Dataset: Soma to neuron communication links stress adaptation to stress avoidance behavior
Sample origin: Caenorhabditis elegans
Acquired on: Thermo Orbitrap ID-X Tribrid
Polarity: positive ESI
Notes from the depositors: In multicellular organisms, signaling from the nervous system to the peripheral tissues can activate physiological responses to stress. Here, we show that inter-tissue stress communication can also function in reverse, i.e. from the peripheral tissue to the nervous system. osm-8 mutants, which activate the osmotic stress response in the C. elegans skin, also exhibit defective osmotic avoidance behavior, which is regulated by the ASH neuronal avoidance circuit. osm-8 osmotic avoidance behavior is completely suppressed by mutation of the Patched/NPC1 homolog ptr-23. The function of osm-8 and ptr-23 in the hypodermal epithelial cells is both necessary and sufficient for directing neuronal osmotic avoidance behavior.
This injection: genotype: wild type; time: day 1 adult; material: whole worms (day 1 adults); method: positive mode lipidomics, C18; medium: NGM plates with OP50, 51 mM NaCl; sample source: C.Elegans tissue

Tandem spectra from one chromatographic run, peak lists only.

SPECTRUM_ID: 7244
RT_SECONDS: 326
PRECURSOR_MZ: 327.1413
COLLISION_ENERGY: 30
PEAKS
mz:72.5304 int:91
mz:72.8643 int:100
mz:82.8346 int:84
mz:109.1009 int:87
mz:220.8608 int:81

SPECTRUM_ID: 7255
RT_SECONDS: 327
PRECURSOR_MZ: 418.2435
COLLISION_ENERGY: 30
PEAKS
mz:59.0603 int:31
mz:61.9603 int:28
mz:74.0963 int:36
mz:88.1120 int:100

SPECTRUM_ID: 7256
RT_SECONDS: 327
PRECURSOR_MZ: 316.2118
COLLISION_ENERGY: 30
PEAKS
mz:52.0707 int:42
mz:71.0016 int:40
mz:79.1099 int:43
mz:310.1953 int:46
mz:316.2141 int:100

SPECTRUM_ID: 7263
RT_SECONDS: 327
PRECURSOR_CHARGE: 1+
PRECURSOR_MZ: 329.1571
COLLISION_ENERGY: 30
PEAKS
mz:84.4602 int:71
mz:89.6150 int:92
mz:92.5880 int:100
mz:123.0420 int:81
mz:130.4713 int:80
mz:183.0642 int:88
mz:255.1184 int:97

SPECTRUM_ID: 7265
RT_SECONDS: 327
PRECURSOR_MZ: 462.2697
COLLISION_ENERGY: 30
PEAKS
mz:88.1120 int:100
mz:95.0858 int:51
mz:123.0804 int:39
mz:459.3420 int:43

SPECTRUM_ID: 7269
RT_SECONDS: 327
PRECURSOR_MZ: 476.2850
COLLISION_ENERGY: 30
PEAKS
mz:76.9135 int:49
mz:88.1118 int:100
mz:123.0804 int:60
mz:296.9556 int:47
mz:451.4283 int:43

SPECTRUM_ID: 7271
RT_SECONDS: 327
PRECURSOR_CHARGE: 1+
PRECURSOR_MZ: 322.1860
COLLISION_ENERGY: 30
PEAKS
mz:77.5490 int:93
mz:85.8753 int:97
mz:89.4116 int:94
mz:132.1770 int:100

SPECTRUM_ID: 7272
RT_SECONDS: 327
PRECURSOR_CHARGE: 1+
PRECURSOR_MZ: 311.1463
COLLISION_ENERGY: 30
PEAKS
mz:109.1012 int:73
mz:123.0814 int:83
mz:181.0851 int:65
mz:269.1646 int:83
mz:311.1487 int:100

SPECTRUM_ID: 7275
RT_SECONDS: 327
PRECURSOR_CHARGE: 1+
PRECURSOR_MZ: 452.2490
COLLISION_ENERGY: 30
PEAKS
mz:115.0752 int:100
mz:127.9922 int:82
mz:133.0863 int:100
mz:239.1497 int:98
mz:292.7016 int:79

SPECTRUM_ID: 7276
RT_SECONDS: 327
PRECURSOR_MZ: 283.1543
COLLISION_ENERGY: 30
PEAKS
mz:54.3469 int:69
mz:58.8101 int:67
mz:70.8890 int:62
mz:86.8563 int:69
mz:109.3117 int:74
mz:140.7404 int:62
mz:150.8752 int:61
mz:283.1502 int:100

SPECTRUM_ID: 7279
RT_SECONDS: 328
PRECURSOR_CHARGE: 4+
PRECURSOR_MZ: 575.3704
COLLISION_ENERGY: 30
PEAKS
mz:202.1085 int:43
mz:285.1868 int:41
mz:325.7228 int:49
mz:485.2877 int:49
mz:507.5222 int:36
mz:521.8448 int:58
mz:530.4330 int:43
mz:575.3765 int:100
mz:834.7288 int:41
mz:2093.5461 int:40

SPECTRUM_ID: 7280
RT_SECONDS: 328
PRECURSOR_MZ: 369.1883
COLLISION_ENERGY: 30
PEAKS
mz:97.0646 int:72
mz:120.1372 int:70
mz:155.0456 int:81
mz:161.8118 int:72
mz:209.0785 int:100

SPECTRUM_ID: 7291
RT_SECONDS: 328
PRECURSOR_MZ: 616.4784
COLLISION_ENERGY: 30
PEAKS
mz:373.4405 int:87
mz:399.1829 int:75
mz:402.9714 int:84
mz:422.9379 int:100

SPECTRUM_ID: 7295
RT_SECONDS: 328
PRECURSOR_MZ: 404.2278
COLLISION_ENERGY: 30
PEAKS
mz:88.1120 int:100
mz:92.9056 int:26
mz:97.0649 int:33
mz:255.2076 int:35
mz:338.3175 int:30

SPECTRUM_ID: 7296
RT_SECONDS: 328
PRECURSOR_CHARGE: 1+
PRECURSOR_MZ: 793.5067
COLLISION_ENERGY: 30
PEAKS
mz:114.8415 int:2
mz:184.0732 int:17
mz:185.0767 int:2
mz:227.7846 int:1
mz:355.9948 int:2
mz:481.2755 int:3
mz:486.2820 int:2
mz:535.3173 int:2
mz:681.3834 int:4
mz:793.5065 int:100

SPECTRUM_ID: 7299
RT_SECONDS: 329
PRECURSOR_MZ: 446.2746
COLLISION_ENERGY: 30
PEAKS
mz:88.1119 int:100
mz:115.1348 int:17
mz:123.0815 int:17
mz:273.9391 int:20

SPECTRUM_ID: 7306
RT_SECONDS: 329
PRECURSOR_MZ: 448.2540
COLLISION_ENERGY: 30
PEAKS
mz:59.0604 int:26
mz:68.0668 int:16
mz:88.1119 int:100
mz:95.0866 int:19

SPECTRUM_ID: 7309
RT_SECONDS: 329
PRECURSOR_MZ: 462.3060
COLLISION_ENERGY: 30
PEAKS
mz:55.9947 int:37
mz:59.0605 int:39
mz:79.8988 int:37
mz:82.8664 int:36
mz:88.1119 int:100
mz:101.0597 int:41
mz:102.1273 int:92
mz:104.0294 int:35
mz:110.1271 int:42
mz:139.1709 int:39

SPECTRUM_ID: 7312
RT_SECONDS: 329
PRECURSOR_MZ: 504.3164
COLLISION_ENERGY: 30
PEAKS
mz:62.8855 int:34
mz:64.9227 int:36
mz:88.1119 int:100
mz:98.0897 int:29
mz:129.8606 int:36
mz:317.2917 int:32

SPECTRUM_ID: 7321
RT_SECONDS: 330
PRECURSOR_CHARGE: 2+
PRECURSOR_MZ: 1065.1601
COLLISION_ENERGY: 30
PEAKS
mz:166.1587 int:42
mz:202.1069 int:34
mz:216.1228 int:95
mz:285.1810 int:50
mz:298.2010 int:73
mz:499.3044 int:25
mz:581.3851 int:21
mz:958.6011 int:30
mz:1065.1700 int:100
mz:1833.1405 int:22

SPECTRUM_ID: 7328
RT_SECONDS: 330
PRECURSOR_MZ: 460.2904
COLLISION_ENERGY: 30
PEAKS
mz:88.1119 int:100
mz:102.1280 int:35
mz:119.0854 int:57
mz:424.4694 int:33
mz:460.2957 int:31

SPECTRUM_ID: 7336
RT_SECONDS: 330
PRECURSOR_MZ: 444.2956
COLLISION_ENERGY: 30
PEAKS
mz:88.1121 int:100
mz:266.2005 int:37
mz:289.1220 int:40
mz:430.3378 int:38

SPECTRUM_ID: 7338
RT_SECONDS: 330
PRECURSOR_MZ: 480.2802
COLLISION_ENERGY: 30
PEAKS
mz:88.1120 int:100
mz:95.3757 int:19
mz:247.8370 int:19
mz:314.6634 int:20

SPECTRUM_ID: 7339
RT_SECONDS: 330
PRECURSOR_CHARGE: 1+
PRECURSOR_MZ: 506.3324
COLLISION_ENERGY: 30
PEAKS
mz:67.7082 int:53
mz:88.1118 int:100
mz:97.0644 int:85
mz:104.5704 int:43
mz:483.3972 int:52

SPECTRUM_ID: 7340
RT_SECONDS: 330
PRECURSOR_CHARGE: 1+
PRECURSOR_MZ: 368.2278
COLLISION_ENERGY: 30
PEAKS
mz:128.1623 int:98
mz:227.8475 int:96
mz:290.1635 int:100
mz:312.3635 int:98

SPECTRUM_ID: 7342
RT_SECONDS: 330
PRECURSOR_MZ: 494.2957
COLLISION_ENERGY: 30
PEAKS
mz:102.1276 int:87
mz:209.1391 int:89
mz:258.6190 int:99
mz:289.9360 int:92
mz:437.5693 int:100

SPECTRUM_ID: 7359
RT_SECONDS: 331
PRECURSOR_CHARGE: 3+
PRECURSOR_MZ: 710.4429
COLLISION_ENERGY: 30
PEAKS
mz:184.0744 int:64
mz:216.1240 int:89
mz:285.1841 int:57
mz:325.7228 int:58
mz:426.2722 int:47
mz:485.2862 int:41
mz:639.0733 int:67
mz:639.4055 int:49
mz:710.4504 int:100
mz:917.0586 int:35

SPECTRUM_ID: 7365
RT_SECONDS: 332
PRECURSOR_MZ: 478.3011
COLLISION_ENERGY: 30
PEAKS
mz:57.5414 int:3
mz:64.6451 int:2
mz:88.1120 int:100
mz:106.7066 int:3
mz:214.6550 int:3
mz:417.8163 int:3
mz:447.1471 int:3

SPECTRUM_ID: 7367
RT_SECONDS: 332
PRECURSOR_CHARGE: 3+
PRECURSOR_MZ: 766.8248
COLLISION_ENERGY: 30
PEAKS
mz:184.0735 int:100
mz:263.5973 int:20
mz:451.8132 int:22
mz:517.8591 int:24
mz:643.7324 int:19
mz:766.8274 int:23

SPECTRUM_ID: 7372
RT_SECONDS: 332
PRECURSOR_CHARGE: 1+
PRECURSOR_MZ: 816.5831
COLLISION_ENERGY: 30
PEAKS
mz:184.0731 int:100
mz:532.9377 int:9
mz:647.9655 int:9

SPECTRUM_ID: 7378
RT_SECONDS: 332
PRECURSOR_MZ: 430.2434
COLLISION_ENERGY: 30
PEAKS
mz:56.9787 int:28
mz:88.1120 int:100
mz:102.1277 int:28
mz:176.8017 int:24

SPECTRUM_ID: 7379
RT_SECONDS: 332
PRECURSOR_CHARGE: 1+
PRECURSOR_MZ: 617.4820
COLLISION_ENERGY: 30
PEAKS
mz:91.0544 int:82
mz:101.8779 int:100
mz:103.0557 int:80
mz:105.0699 int:95
mz:119.0852 int:87
mz:150.1400 int:99

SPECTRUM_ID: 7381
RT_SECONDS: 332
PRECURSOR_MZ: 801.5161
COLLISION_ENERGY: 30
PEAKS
mz:84.0809 int:3
mz:86.0967 int:5
mz:184.0733 int:100
mz:185.0764 int:16
mz:186.0782 int:9
mz:265.7606 int:2

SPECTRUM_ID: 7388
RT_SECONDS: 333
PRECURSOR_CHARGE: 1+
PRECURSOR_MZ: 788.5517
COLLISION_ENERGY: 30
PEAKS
mz:86.0966 int:5
mz:124.9999 int:3
mz:129.0551 int:3
mz:184.0523 int:5
mz:184.0731 int:100
mz:185.0774 int:17
mz:186.0780 int:10
mz:201.1120 int:6
mz:313.2382 int:20
mz:401.2175 int:10

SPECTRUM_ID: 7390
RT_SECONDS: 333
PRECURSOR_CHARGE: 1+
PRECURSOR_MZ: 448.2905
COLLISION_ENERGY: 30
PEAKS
mz:88.1120 int:100
mz:97.0643 int:20
mz:137.8239 int:14
mz:427.4351 int:13

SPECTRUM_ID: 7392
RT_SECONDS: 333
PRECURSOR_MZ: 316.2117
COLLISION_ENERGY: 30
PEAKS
mz:54.9819 int:51
mz:88.1121 int:56
mz:111.0446 int:100
mz:128.0967 int:51
mz:316.2153 int:64

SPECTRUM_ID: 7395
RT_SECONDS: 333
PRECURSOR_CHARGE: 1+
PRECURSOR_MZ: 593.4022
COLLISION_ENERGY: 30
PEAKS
mz:104.3378 int:17
mz:106.2866 int:19
mz:313.5374 int:22
mz:476.2654 int:18
mz:593.4079 int:100

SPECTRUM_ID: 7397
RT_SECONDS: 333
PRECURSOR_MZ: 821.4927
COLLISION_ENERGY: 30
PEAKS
mz:86.0964 int:4
mz:146.9821 int:5
mz:184.0731 int:100
mz:185.0768 int:10
mz:638.4211 int:8

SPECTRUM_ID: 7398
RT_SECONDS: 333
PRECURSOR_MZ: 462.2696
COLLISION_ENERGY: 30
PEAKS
mz:82.9564 int:33
mz:88.1121 int:100
mz:102.1276 int:40
mz:123.0802 int:31
mz:149.9034 int:29
mz:158.8678 int:32

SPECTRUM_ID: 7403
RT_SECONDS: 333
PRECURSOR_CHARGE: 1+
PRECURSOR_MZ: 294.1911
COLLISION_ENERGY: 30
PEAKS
mz:50.8512 int:75
mz:86.1956 int:82
mz:99.8476 int:92
mz:217.4829 int:100

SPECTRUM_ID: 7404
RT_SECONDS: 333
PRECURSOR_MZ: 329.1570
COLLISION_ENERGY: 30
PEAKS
mz:67.0164 int:73
mz:67.8761 int:85
mz:68.2285 int:78
mz:77.9335 int:100
mz:200.6109 int:81
mz:290.7850 int:100

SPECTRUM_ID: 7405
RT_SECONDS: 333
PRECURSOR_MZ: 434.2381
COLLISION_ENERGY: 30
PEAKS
mz:88.1121 int:100
mz:97.0649 int:61
mz:111.0818 int:42
mz:149.0247 int:41
mz:415.0518 int:48

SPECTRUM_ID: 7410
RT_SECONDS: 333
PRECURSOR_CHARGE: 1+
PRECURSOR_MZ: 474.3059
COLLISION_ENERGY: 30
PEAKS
mz:88.1119 int:100
mz:322.3661 int:33

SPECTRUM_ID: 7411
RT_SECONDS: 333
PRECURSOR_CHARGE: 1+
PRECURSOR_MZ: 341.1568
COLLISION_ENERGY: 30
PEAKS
mz:93.9603 int:78
mz:103.0960 int:74
mz:183.0611 int:86
mz:341.1531 int:100

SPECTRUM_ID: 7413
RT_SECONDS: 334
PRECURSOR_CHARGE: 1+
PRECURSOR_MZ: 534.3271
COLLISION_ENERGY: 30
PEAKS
mz:59.0602 int:92
mz:88.1119 int:100
mz:185.9420 int:62
mz:202.1066 int:66
mz:226.9321 int:58
mz:258.8665 int:63

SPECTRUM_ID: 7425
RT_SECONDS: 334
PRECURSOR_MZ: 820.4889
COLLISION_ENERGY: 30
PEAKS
mz:86.0959 int:5
mz:123.1170 int:3
mz:146.9820 int:4
mz:166.1588 int:3
mz:184.0732 int:100
mz:202.1074 int:3
mz:216.1236 int:3
mz:637.4174 int:7
mz:761.4172 int:2
mz:802.0485 int:3

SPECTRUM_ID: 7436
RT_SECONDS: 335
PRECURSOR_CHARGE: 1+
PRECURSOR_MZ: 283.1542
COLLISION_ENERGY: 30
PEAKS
mz:92.2010 int:77
mz:137.5434 int:77
mz:140.8808 int:70
mz:154.6874 int:73
mz:191.6779 int:77
mz:283.1505 int:100

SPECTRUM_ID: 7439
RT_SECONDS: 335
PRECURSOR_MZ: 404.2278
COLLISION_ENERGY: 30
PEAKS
mz:81.9674 int:24
mz:88.1121 int:100
mz:99.0444 int:30
mz:123.0804 int:29

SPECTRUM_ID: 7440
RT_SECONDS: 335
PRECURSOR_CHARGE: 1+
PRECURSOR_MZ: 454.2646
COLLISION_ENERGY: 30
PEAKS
mz:77.3068 int:90
mz:105.0015 int:82
mz:105.8908 int:87
mz:448.7255 int:100

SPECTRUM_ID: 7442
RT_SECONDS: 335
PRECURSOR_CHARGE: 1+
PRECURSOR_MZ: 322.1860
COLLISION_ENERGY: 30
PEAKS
mz:52.6419 int:99
mz:63.2960 int:100
mz:71.2168 int:86
mz:76.8139 int:90

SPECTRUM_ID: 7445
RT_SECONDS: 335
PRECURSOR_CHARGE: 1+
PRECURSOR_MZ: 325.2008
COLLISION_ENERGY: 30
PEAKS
mz:88.9592 int:99
mz:92.9089 int:100
mz:109.1012 int:93
mz:129.0713 int:90

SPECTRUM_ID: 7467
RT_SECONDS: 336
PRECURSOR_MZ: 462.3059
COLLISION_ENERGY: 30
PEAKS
mz:59.0603 int:50
mz:88.1119 int:100
mz:97.0646 int:39
mz:102.1277 int:47
mz:123.0804 int:47
mz:225.0572 int:41
mz:267.2219 int:42

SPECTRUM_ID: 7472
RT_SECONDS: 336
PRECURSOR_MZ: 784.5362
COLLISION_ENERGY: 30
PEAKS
mz:86.0960 int:3
mz:119.0852 int:16
mz:184.0734 int:100
mz:239.9741 int:3
mz:368.9413 int:3
mz:379.1490 int:3
mz:393.2983 int:9
mz:394.3025 int:5
mz:413.2658 int:4

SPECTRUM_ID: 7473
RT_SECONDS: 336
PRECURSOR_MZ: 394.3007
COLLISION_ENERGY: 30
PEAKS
mz:88.1122 int:12
mz:92.9045 int:8
mz:107.0058 int:8
mz:382.3285 int:8
mz:394.3017 int:100

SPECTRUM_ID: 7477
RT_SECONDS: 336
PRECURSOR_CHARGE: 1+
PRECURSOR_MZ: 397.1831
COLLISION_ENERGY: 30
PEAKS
mz:57.1987 int:95
mz:65.0702 int:92
mz:66.7938 int:85
mz:103.5142 int:91
mz:118.4201 int:100
mz:125.5052 int:82
mz:175.2630 int:95
mz:363.0412 int:93

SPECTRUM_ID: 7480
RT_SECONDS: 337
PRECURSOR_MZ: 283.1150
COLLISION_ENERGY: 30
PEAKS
mz:50.5099 int:75
mz:104.9921 int:100
mz:244.5211 int:77
mz:256.3393 int:71

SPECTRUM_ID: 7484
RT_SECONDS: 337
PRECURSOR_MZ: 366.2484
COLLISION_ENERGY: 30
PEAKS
mz:73.2946 int:93
mz:75.0166 int:85
mz:90.1548 int:88
mz:138.7361 int:100
mz:140.1405 int:99
mz:166.1211 int:100
mz:168.7079 int:86

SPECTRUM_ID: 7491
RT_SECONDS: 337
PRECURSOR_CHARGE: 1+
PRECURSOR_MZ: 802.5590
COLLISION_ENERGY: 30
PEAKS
mz:86.0963 int:2
mz:184.0732 int:100
mz:185.0765 int:2

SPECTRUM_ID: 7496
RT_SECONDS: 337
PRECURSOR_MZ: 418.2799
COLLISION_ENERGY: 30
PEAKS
mz:59.0604 int:46
mz:74.0966 int:45
mz:88.1121 int:100
mz:105.0561 int:39
mz:113.0600 int:48
mz:397.7286 int:50

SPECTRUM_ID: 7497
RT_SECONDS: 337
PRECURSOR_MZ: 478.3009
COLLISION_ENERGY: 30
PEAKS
mz:59.0605 int:4
mz:71.0604 int:4
mz:85.0325 int:3
mz:88.1119 int:100
